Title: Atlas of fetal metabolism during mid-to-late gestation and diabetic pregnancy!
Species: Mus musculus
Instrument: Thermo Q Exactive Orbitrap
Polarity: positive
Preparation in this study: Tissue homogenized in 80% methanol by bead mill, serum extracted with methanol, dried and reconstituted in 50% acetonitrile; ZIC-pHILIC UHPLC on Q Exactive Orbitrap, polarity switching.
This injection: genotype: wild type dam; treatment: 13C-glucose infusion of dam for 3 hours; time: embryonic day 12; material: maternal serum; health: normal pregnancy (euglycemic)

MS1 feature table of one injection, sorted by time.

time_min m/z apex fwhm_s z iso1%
26.15 194.154 5.0e3 35 - -
26.15 129.127 3.5e3 42 - -
26.21 224.128 4.0e3 56 - -
26.27 212.062 3.7e4 46 - -
26.33 231.158 4.3e3 202 - -
26.33 111.117 4.3e3 59 - -
26.33 211.067 4.2e3 24 - -
26.38 171.089 9.8e3 31 - -
26.38 200.236 8.6e3 81 - -
26.38 214.216 6.1e3 28 - -
26.38 309.180 3.6e3 49 - -
26.44 174.185 6.4e3 45 - -
26.44 110.060 4.5e3 179 - -
26.44 237.185 4.5e3 17 - -
26.44 138.091 4.1e3 76 - -
26.50 158.190 4.2e4 59 1 10
26.50 89.071 4.2e3 70 - -
26.56 212.129 3.9e4 38 - -
26.56 213.195 7.0e3 70 - -
26.56 405.221 5.1e3 148 - -
26.56 410.183 4.6e3 41 - -
26.56 199.096 4.3e3 38 - -
26.62 212.177 4.3e4 38 - -
26.62 91.054 7.2e3 84 - -
26.62 433.040 4.0e3 52 - -
26.67 186.221 3.6e4 133 - -
26.67 408.367 4.9e3 52 - -
26.67 243.194 4.2e3 31 - -
26.67 215.138 4.1e3 28 - -
26.67 382.039 4.0e3 24 - -
26.67 205.118 3.8e3 35 - -
26.73 327.076 5.6e3 59 - -
26.73 104.059 5.3e3 56 - -
26.73 161.096 4.4e3 49 - -
26.79 241.179 4.1e3 17 - -
26.79 159.157 3.9e3 35 - -
26.79 366.209 3.9e3 45 - -
26.85 179.106 4.5e3 28 - -
26.85 226.122 4.3e3 35 - -
26.90 138.055 5.0e3 257 - -
26.90 111.080 4.8e3 73 - -
26.96 141.065 4.9e3 152 - -
27.02 371.314 4.9e3 35 - -
27.02 141.127 4.3e3 87 - -
27.02 137.096 4.1e3 49 - -
27.14 460.033 4.2e3 38 - -
27.31 212.174 3.7e4 49 - -
27.31 299.159 4.3e3 45 - -
27.37 212.064 2.8e4 21 - -
27.37 129.091 5.4e3 133 - -
27.37 319.165 4.1e3 17 - -
27.37 257.221 3.9e3 28 - -
27.43 268.153 4.4e3 73 - -
27.43 280.153 3.9e3 52 - -
27.48 212.090 7.6e4 24 - -
27.48 226.097 4.6e3 38 - -
27.48 194.154 4.5e3 24 - -
27.54 167.081 4.1e3 24 - -
27.65 216.232 5.3e3 31 - -
27.72 212.127 4.7e4 62 - -
27.72 127.075 4.8e3 94 - -
27.72 232.190 4.8e3 24 - -
